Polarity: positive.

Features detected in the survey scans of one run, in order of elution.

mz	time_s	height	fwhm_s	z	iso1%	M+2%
109.521	788	5.1e0	5	-	-	-
547.421	788	2.0e0	5	-	-	-
243.886	788	3.6e1	6	-	-	-
126.971	788	6.1e0	3	-	-	-
293.884	788	5.1e0	4	-	-	-
108.023	789	4.1e0	3	-	-	-
284.916	789	1.6e1	3	-	-	-
157.996	789	1.1e1	4	-	-	-
204.972	789	4.1e0	6	-	-	-
125.971	790	1.3e1	5	-	-	-
149.021	790	1.0e1	4	-	-	-
102.502	790	4.1e0	4	-	-	-
149.983	790	7.1e0	6	-	-	-
360.799	790	3.0e0	5	-	-	-
340.361	791	1.9e1	5	-	-	-
195.998	791	6.1e0	2	-	-	-
140.993	791	3.5e1	10	-	-	-
244.896	791	6.2e0	5	-	-	-
182.194	791	4.1e0	5	-	-	-
182.966	792	3.5e1	7	-	-	-
473.253	792	6.9e0	4	-	-	-
103.957	792	5.1e0	8	-	-	-
146.966	792	5.1e0	5	-	-	-
158.968	793	3.6e1	7	-	-	-
144.987	793	8.1e0	6	-	-	-
161.971	793	4.4e0	6	-	-	-
110.017	794	2.4e1	4	-	-	-
158.004	794	7.5e0	3	-	-	-
509.418	795	3.0e0	4	-	-	-
447.252	795	3.9e1	5	-	-	-
165.988	796	1.8e1	4	-	-	-
101.504	796	9.1e0	5	-	-	-
101.965	796	5.1e0	8	-	-	-
245.875	796	1.8e1	5	-	-	-
101.007	796	1.1e1	18	-	-	-
300.987	796	7.9e0	5	-	-	-
102.125	796	7.7e0	9	-	-	-
113.013	797	2.9e1	13	-	-	-
685.146	797	5.1e0	3	-	-	-
140.955	797	9.1e0	5	-	-	-
115.967	798	2.8e1	18	-	-	-
145.956	798	2.0e1	5	-	-	-
130.012	798	4.4e0	4	-	-	-
142.993	798	1.9e1	5	-	-	-
102.507	798	5.1e0	6	-	-	-
241.885	799	2.8e1	3	-	-	-
112.969	799	9.6e0	4	-	-	-
137.961	799	9.1e0	4	-	-	-
302.980	800	1.9e1	8	-	-	-
270.098	800	1.8e1	7	-	-	-
158.962	800	3.7e1	10	-	-	-
141.959	800	3.4e1	8	-	-	-
115.962	800	2.0e1	4	-	-	-
116.971	800	6.1e0	4	-	-	-
146.987	800	5.1e0	3	-	-	-
113.016	801	3.0e1	10	-	-	-
125.964	801	1.2e1	5	-	-	-
467.269	801	5.3e0	9	-	-	-
505.258	801	2.3e1	10	-	-	-
111.116	801	4.1e0	6	-	-	-
243.891	802	2.6e1	5	-	-	-
539.189	802	3.4e1	14	-	-	-
243.884	802	3.1e1	6	-	-	-
100.012	802	2.0e1	10	-	-	-
165.990	802	1.9e1	8	-	-	-
487.334	802	1.3e1	4	-	-	-
137.968	803	9.1e0	3	-	-	-
110.019	803	3.9e1	71	-	-	-
141.986	803	2.9e1	7	-	-	-
114.018	803	1.0e1	13	-	-	-
130.966	803	6.1e0	6	-	-	-
149.982	803	4.4e0	4	-	-	-
447.256	804	3.4e1	3	-	-	-
142.989	804	1.7e1	6	-	-	-
483.273	804	2.5e1	5	-	-	-
541.190	804	1.6e1	7	-	-	-
144.975	805	8.1e0	4	-	-	-
224.996	805	8.1e0	5	-	-	-
113.520	805	6.1e0	6	-	-	-
101.074	805	1.4e1	4	-	-	-
124.952	805	6.5e0	4	-	-	-
140.996	806	3.5e1	15	-	-	-
270.101	806	1.8e1	8	-	-	-
245.881	806	1.6e1	3	-	-	-
300.979	806	7.1e0	3	-	-	-
215.889	806	6.1e0	5	-	-	-
182.967	807	3.9e1	10	-	-	-
101.511	807	1.5e1	4	-	-	-
526.455	807	1.2e1	5	-	-	-
102.091	807	3.0e0	3	-	-	-
146.984	807	9.1e0	4	-	-	-
438.383	807	6.1e0	6	-	-	-
541.195	808	1.4e1	4	-	-	-
570.437	808	7.1e0	4	-	-	-
154.967	808	1.7e1	3	-	-	-
102.127	809	1.0e1	8	-	-	-
158.964	810	2.8e1	7	-	-	-
483.264	810	2.2e1	4	-	-	-
149.018	810	6.5e0	6	-	-	-
113.015	811	3.5e1	12	-	-	-
101.008	811	1.2e1	4	-	-	-
140.954	811	1.1e1	5	-	-	-
125.972	811	1.0e1	4	-	-	-
101.972	811	4.1e0	5	-	-	-
539.187	811	2.2e1	7	-	-	-
101.507	812	1.7e1	17	-	-	-
417.231	812	1.6e1	6	-	-	-
117.963	812	1.0e1	3	-	-	-
443.334	813	1.4e1	6	-	-	-
178.992	813	1.0e1	4	-	-	-
101.072	814	1.9e1	9	-	-	-
158.000	814	5.1e0	4	-	-	-
224.994	814	5.1e0	7	-	-	-
110.520	814	4.1e0	3	-	-	-
128.950	815	1.2e1	12	-	-	-
144.987	815	1.5e1	3	-	-	-
290.615	815	9.3e0	5	-	-	-
149.031	815	5.1e0	6	-	-	-
186.980	816	3.6e1	5	-	-	-
125.977	816	6.0e0	4	-	-	-
115.966	816	3.1e1	14	-	-	-
284.920	816	1.9e1	4	-	-	-
154.986	816	8.1e0	6	-	-	-
158.965	817	2.5e1	6	-	-	-
165.990	817	1.8e1	11	-	-	-
337.278	817	1.8e1	5	-	-	-
103.957	818	4.1e0	5	-	-	-
313.916	818	1.1e1	5	-	-	-
506.243	818	5.1e0	4	-	-	-
145.953	819	2.3e1	18	-	-	-
100.012	819	1.8e1	8	-	-	-
101.968	819	5.5e0	4	-	-	-
112.950	819	5.1e0	5	-	-	-
483.272	820	1.9e1	8	-	-	-
156.992	820	1.1e1	4	-	-	-
179.994	820	5.1e0	6	-	-	-
140.995	820	3.8e1	24	-	-	-
137.970	820	9.5e0	4	-	-	-
447.250	821	2.5e1	5	-	-	-
505.261	821	1.9e1	6	-	-	-
141.987	821	3.0e1	5	-	-	-
113.014	821	2.8e1	12	-	-	-
110.019	821	2.4e1	32	-	-	-
399.307	821	8.9e0	4	-	-	-
452.419	821	6.1e0	5	-	-	-
112.956	821	5.1e0	7	-	-	-
354.936	821	3.0e0	6	-	-	-
125.965	822	1.1e1	7	-	-	-
465.266	822	3.9e1	6	-	-	-
110.523	822	4.1e0	4	-	-	-
186.977	823	3.7e1	4	-	-	-
100.958	824	8.1e0	10	-	-	-
156.988	824	9.8e0	4	-	-	-
187.984	824	7.1e0	7	-	-	-
101.071	825	1.8e1	15	-	-	-
142.993	825	1.6e1	4	-	-	-
101.012	825	1.6e1	4	-	-	-
185.985	825	7.1e0	4	-	-	-
167.991	825	5.1e0	4	-	-	-
149.952	825	4.1e0	6	-	-	-
154.970	825	1.3e1	5	-	-	-
111.978	825	6.8e0	4	-	-	-
447.255	826	2.5e1	5	-	-	-
128.953	826	1.2e1	4	-	-	-
213.893	826	6.1e0	5	-	-	-
243.887	826	4.1e1	9	-	-	-
284.914	826	2.4e1	4	-	-	-
110.016	826	2.2e1	4	-	-	-
259.899	827	5.1e0	4	-	-	-
100.013	828	2.1e1	11	-	-	-
144.987	828	1.5e1	4	-	-	-
417.242	828	9.1e0	6	-	-	-
113.966	828	1.7e1	5	-	-	-
137.967	829	1.0e1	4	-	-	-
101.008	829	1.0e1	8	-	-	-
790.607	829	8.1e0	3	-	-	-
112.518	830	3.7e1	25	-	-	-
101.509	830	1.2e1	8	-	-	-
274.865	830	5.1e0	6	-	-	-
156.983	830	8.1e0	4	-	-	-
154.976	831	1.3e1	3	-	-	-
117.958	831	1.2e1	8	-	-	-
614.480	831	1.0e1	5	-	-	-
102.086	831	4.1e0	6	-	-	-
286.908	831	1.3e1	4	-	-	-
101.068	831	1.3e1	3	-	-	-
619.459	831	6.9e0	5	-	-	-
102.090	831	5.6e0	5	-	-	-
158.006	832	5.1e0	6	-	-	-
149.024	832	6.1e0	3	-	-	-
112.083	832	4.9e0	3	-	-	-
165.986	833	1.6e1	7	-	-	-
185.984	833	8.1e0	4	-	-	-
188.982	833	8.1e0	4	-	-	-
338.352	833	4.1e0	4	-	-	-
313.906	833	1.6e1	3	-	-	-
138.978	833	1.5e1	6	-	-	-
102.127	834	9.1e0	13	-	-	-
111.712	834	6.1e0	4	-	-	-
160.979	835	6.8e0	6	-	-	-
223.992	835	3.1e1	5	-	-	-
110.018	836	2.7e1	7	-	-	-
100.009	836	1.5e1	4	-	-	-
245.881	836	2.1e1	7	-	-	-
142.989	836	1.7e1	7	-	-	-
144.982	837	1.8e1	4	-	-	-
113.968	837	1.6e1	5	-	-	-
160.983	837	6.1e0	4	-	-	-
115.965	837	3.1e1	34	-	-	-
145.955	837	2.8e1	12	-	-	-
186.977	838	3.4e1	7	-	-	-
575.423	838	8.3e0	6	-	-	-
141.984	838	4.1e1	4	-	-	-
156.991	838	1.1e1	4	-	-	-
240.894	838	6.2e0	4	-	-	-
195.989	838	5.1e0	5	-	-	-
619.432	839	1.0e1	4	-	-	-
254.916	839	6.7e0	5	-	-	-
159.967	839	5.1e0	4	-	-	-
113.962	839	1.7e1	10	-	-	-
138.981	839	1.1e1	4	-	-	-
306.893	839	4.1e0	4	-	-	-
113.017	840	3.1e1	21	-	-	-
284.909	840	2.7e1	7	-	-	-
100.959	840	8.1e0	5	-	-	-
291.888	840	7.1e0	6	-	-	-
147.957	840	4.8e0	5	-	-	-
102.128	841	6.5e0	3	-	-	-
182.963	841	3.3e1	7	-	-	-
117.958	841	1.3e1	12	-	-	-
142.994	842	2.0e1	5	-	-	-
256.915	842	1.3e1	6	-	-	-
242.886	842	6.1e0	6	-	-	-
485.115	843	1.7e1	5	-	-	-
509.195	843	8.1e0	2	-	-	-
141.987	844	3.3e1	4	-	-	-
540.206	844	1.0e1	3	-	-	-
114.017	844	7.1e0	4	-	-	-
102.507	844	4.1e0	5	-	-	-
223.990	844	3.6e1	4	-	-	-
282.906	844	1.1e1	4	-	-	-
449.259	844	7.1e0	5	-	-	-
526.439	845	1.7e1	4	-	-	-
751.517	845	1.2e1	5	-	-	-
154.962	845	1.0e1	7	-	-	-
137.957	845	7.4e0	6	-	-	-
313.910	845	7.1e0	4	-	-	-
271.092	845	1.3e1	3	-	-	-
101.506	845	1.2e1	8	-	-	-
335.152	845	1.1e1	3	-	-	-
487.352	845	1.1e1	6	-	-	-
186.980	846	3.8e1	8	-	-	-
113.516	846	7.0e0	6	-	-	-
245.880	846	2.6e1	6	-	-	-
270.605	846	1.1e1	5	-	-	-
153.974	847	6.4e0	5	-	-	-
128.952	847	5.1e0	5	-	-	-
101.009	847	1.1e1	9	-	-	-
110.518	847	5.1e0	6	-	-	-
443.339	848	1.2e1	9	-	-	-
658.511	848	1.2e1	4	-	-	-
156.996	848	1.1e1	8	-	-	-
100.957	848	9.1e0	6	-	-	-
313.895	848	1.0e1	4	-	-	-
114.082	848	4.7e0	6	-	-	-
223.991	849	2.6e1	3	-	-	-
271.095	849	2.0e1	7	-	-	-
165.995	849	1.6e1	3	-	-	-
467.269	849	1.0e1	6	-	-	-
606.599	849	5.1e0	4	-	-	-
182.968	850	3.9e1	3	-	-	-
125.975	850	7.1e0	10	-	-	-
270.097	850	4.1e1	10	-	-	-
101.071	850	2.6e1	19	-	-	-
102.507	850	6.1e0	7	-	-	-
101.004	850	6.1e0	5	-	-	-
650.651	850	5.1e0	5	-	-	-
541.187	851	2.3e1	7	-	-	-
313.910	852	1.2e1	3	-	-	-
110.018	852	2.5e1	12	-	-	-
639.145	852	1.0e1	4	-	-	-
282.907	852	7.1e0	3	-	-	-
733.459	852	5.1e0	4	-	-	-
564.561	852	4.1e0	3	-	-	-
241.891	853	2.2e1	7	-	-	-
452.402	853	1.7e1	4	-	-	-
594.611	853	8.1e0	4	-	-	-
271.595	853	7.1e0	5	-	-	-
510.491	853	5.1e0	5	-	-	-
113.016	854	3.3e1	5	-	-	-
270.602	854	1.0e1	3	-	-	-
604.575	855	8.1e0	10	-	-	-
304.973	855	6.1e0	4	-	-	-
575.406	855	7.7e0	3	-	-	-
510.405	856	5.1e0	3	-	-	-
449.255	856	1.2e1	3	-	-	-
663.464	856	8.4e0	4	-	-	-
111.871	856	6.1e0	5	-	-	-
102.122	856	6.1e0	3	-	-	-
506.255	857	1.1e1	5	-	-	-
509.403	857	5.1e0	5	-	-	-
274.887	857	5.1e0	4	-	-	-
102.509	857	4.1e0	5	-	-	-
641.451	857	4.1e0	3	-	-	-
113.967	857	1.3e1	5	-	-	-
101.011	857	1.1e1	10	-	-	-
364.338	858	5.5e0	4	-	-	-
466.268	858	3.7e1	14	-	-	-
117.966	858	1.3e1	6	-	-	-
464.414	858	9.1e0	6	-	-	-
186.981	859	3.8e1	13	-	-	-
158.967	859	2.2e1	6	-	-	-
531.393	859	1.3e1	4	-	-	-
536.193	859	7.1e0	4	-	-	-
241.883	859	1.9e1	4	-	-	-
291.108	859	5.1e0	4	-	-	-
161.983	860	7.1e0	8	-	-	-
483.265	860	1.6e1	3	-	-	-
100.954	860	7.1e0	7	-	-	-
100.012	861	2.1e1	4	-	-	-
291.612	861	1.2e1	7	-	-	-
408.365	861	1.0e1	4	-	-	-
617.427	861	8.4e0	4	-	-	-
158.964	862	2.4e1	5	-	-	-
314.270	862	1.9e1	7	-	-	-
543.202	862	1.3e1	15	-	-	-
492.459	862	6.1e0	7	-	-	-
621.133	862	6.1e0	3	-	-	-
142.990	862	2.2e1	9	-	-	-
141.988	863	3.8e1	5	-	-	-
270.099	863	2.8e1	3	-	-	-
422.386	863	1.4e1	3	-	-	-
113.963	863	1.2e1	7	-	-	-
337.277	863	5.9e0	4	-	-	-
790.586	863	4.1e0	5	-	-	-
113.016	863	3.3e1	6	-	-	-
486.281	863	7.1e0	3	-	-	-
101.072	864	2.7e1	14	-	-	-
449.260	864	1.8e1	4	-	-	-
443.318	864	1.3e1	6	-	-	-
112.965	864	6.5e0	6	-	-	-
494.813	865	1.0e1	6	-	-	-
125.966	865	6.8e0	3	-	-	-
167.985	865	7.1e0	9	-	-	-
165.986	866	2.0e1	8	-	-	-
149.034	866	1.0e1	4	-	-	-
112.926	866	6.1e0	4	-	-	-
112.091	866	4.1e0	3	-	-	-
113.960	866	1.2e1	6	-	-	-
102.126	866	1.0e1	4	-	-	-
102.509	866	5.1e0	4	-	-	-
241.889	867	1.9e1	4	-	-	-
284.912	867	3.1e1	4	-	-	-
270.097	867	2.7e1	11	-	-	-
182.196	867	7.1e0	4	-	-	-
245.876	868	2.5e1	5	-	-	-
485.284	868	1.9e1	3	-	-	-
125.970	868	7.1e0	4	-	-	-
443.334	869	1.5e1	6	-	-	-
156.992	869	1.3e1	6	-	-	-
101.009	869	1.1e1	11	-	-	-
408.356	869	7.1e0	2	-	-	-
112.520	869	3.7e1	6	-	-	-
487.350	869	7.1e0	6	-	-	-
182.967	870	4.1e1	4	-	-	-
115.965	871	2.5e1	13	-	-	-
480.453	871	9.7e0	6	-	-	-
117.956	871	8.3e0	3	-	-	-
592.558	871	6.1e0	5	-	-	-
101.069	871	2.4e1	8	-	-	-
507.266	871	2.1e1	6	-	-	-
101.507	871	1.5e1	4	-	-	-
158.956	871	1.3e1	7	-	-	-
261.895	871	4.1e0	4	-	-	-
539.189	872	3.4e1	9	-	-	-
448.251	872	2.5e1	6	-	-	-
185.994	872	6.1e0	4	-	-	-
505.252	872	3.4e1	12	-	-	-
284.918	872	2.9e1	5	-	-	-
290.606	872	1.2e1	4	-	-	-
114.017	872	1.1e1	8	-	-	-
467.272	873	2.4e1	3	-	-	-
241.882	873	2.0e1	8	-	-	-
506.281	873	8.1e0	4	-	-	-
256.922	873	1.1e1	4	-	-	-
112.708	873	3.0e0	6	-	-	-
578.571	874	8.1e0	3	-	-	-
302.980	874	1.4e1	3	-	-	-
486.295	874	6.1e0	6	-	-	-
182.192	875	9.1e0	5	-	-	-
560.517	875	7.1e0	5	-	-	-
102.509	875	7.1e0	4	-	-	-
113.519	875	6.1e0	5	-	-	-
160.985	875	6.1e0	3	-	-	-
516.473	875	5.4e0	4	-	-	-
526.416	875	5.1e0	6	-	-	-
110.018	875	1.7e1	13	-	-	-
449.265	875	1.6e1	5	-	-	-
290.616	875	1.0e1	4	-	-	-
676.637	875	4.1e0	5	-	-	-
